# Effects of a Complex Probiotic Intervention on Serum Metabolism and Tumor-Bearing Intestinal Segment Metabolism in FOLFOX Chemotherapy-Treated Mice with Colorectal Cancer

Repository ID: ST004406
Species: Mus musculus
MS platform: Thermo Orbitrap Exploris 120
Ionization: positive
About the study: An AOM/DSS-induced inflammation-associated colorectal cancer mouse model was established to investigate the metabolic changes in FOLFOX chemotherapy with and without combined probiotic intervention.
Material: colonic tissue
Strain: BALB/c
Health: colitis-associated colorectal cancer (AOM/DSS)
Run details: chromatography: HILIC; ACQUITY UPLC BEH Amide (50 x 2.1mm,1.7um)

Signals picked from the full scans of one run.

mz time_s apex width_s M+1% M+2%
70.065 175 2.1e6 3 - -
274.187 175 1.6e6 7 13 -
160.097 175 1.2e6 3 - -
419.107 175 1.1e6 3 - -
101.107 175 9.5e5 9 - -
136.076 175 9.4e5 3 - -
147.044 175 8.9e5 3 - -
264.072 175 7.8e5 3 - -
277.137 175 7.1e5 3 - -
433.248 175 6.8e5 3 - -
106.086 175 5.5e5 4 - -
307.096 175 4.8e5 3 - -
280.049 175 4.2e5 3 - -
123.044 175 3.9e5 3 - -
425.251 175 3.3e5 4 - -
286.053 175 3.0e5 3 - -
124.073 175 2.7e5 5 - -
306.166 175 2.7e5 5 - -
121.099 176 1.2e6 7 - -
83.060 176 1.0e6 3 - -
164.109 176 8.5e5 9 - -
170.081 176 7.1e5 3 - -
200.023 176 6.8e5 10 - -
309.138 176 6.3e5 5 - -
188.128 176 4.7e5 6 - -
180.102 176 4.4e5 2 - -
98.975 176 4.1e5 11 - -
184.003 176 3.3e5 6 - -
276.180 177 2.2e6 3 - -
145.133 177 2.1e6 3 - -
226.069 177 1.7e6 3 - -
142.035 177 1.5e6 10 - -
212.103 177 1.2e6 2 - -
171.149 177 9.5e5 9 - -
158.012 177 8.9e5 10 - -
343.197 177 4.1e5 3 - -
302.192 177 4.0e5 5 - -
357.213 177 2.7e5 11 - -
246.145 177 1.7e6 3 - -
360.250 177 1.3e6 3 - -
342.238 177 9.5e5 3 - -
161.129 177 6.5e5 4 - -
274.049 177 5.6e5 5 - -
329.032 177 5.0e5 5 - -
284.100 177 3.4e5 5 - -
226.105 178 3.1e6 3 - -
199.144 178 2.3e6 3 - -
85.030 178 2.3e6 2 - -
145.049 178 2.2e6 3 - -
214.039 178 2.2e6 3 - -
198.061 178 2.2e6 3 - -
239.087 178 1.6e6 3 - -
85.028 178 1.3e6 3 - -
144.102 178 1.1e6 5 - -
255.065 178 8.9e5 3 - -
100.113 178 8.3e5 3 - -
216.072 178 7.0e5 3 - -
286.114 178 6.5e5 3 - -
182.032 178 4.8e5 7 - -
85.027 178 4.5e5 3 - -
134.117 178 3.2e5 5 - -
287.117 178 3.0e5 3 - -
167.031 178 2.6e5 3 - -
387.125 179 3.2e6 3 - -
323.039 179 2.0e6 3 - -
296.124 179 8.0e5 2 - -
117.068 179 7.1e5 3 - -
526.431 179 2.8e5 4 - -
129.113 179 7.4e5 4 - -
201.934 179 6.3e5 5 - -
78.956 179 3.3e5 4 - -
75.055 179 3.2e5 4 - -
331.209 179 2.6e5 5 - -
160.901 180 2.2e6 3 - -
141.066 180 1.8e6 6 - -
370.754 180 1.1e6 2 - -
183.005 180 1.1e6 3 - -
196.952 180 5.4e5 2 - -
350.896 180 4.3e5 4 - -
340.056 181 2.9e6 3 - -
278.952 181 2.7e6 3 15 25
376.929 181 2.4e6 7 17 42
387.936 181 2.2e6 3 - -
218.943 181 2.0e6 7 - -
392.906 181 1.8e6 6 - -
294.929 181 1.7e6 8 - -
289.959 181 1.7e6 2 - -
316.785 181 1.5e6 3 - -
193.980 181 1.1e6 3 - -
438.033 181 9.7e5 2 - -
139.914 181 8.1e5 18 - -
193.998 181 8.1e5 3 - -
490.883 181 7.2e5 6 - -
279.110 181 5.6e5 6 - -
389.934 181 5.1e5 3 - -
189.967 181 4.4e5 3 - -
274.910 181 4.4e5 7 - -
142.045 181 4.0e5 5 - -
220.941 181 3.3e5 6 - -
394.904 181 3.3e5 5 - -
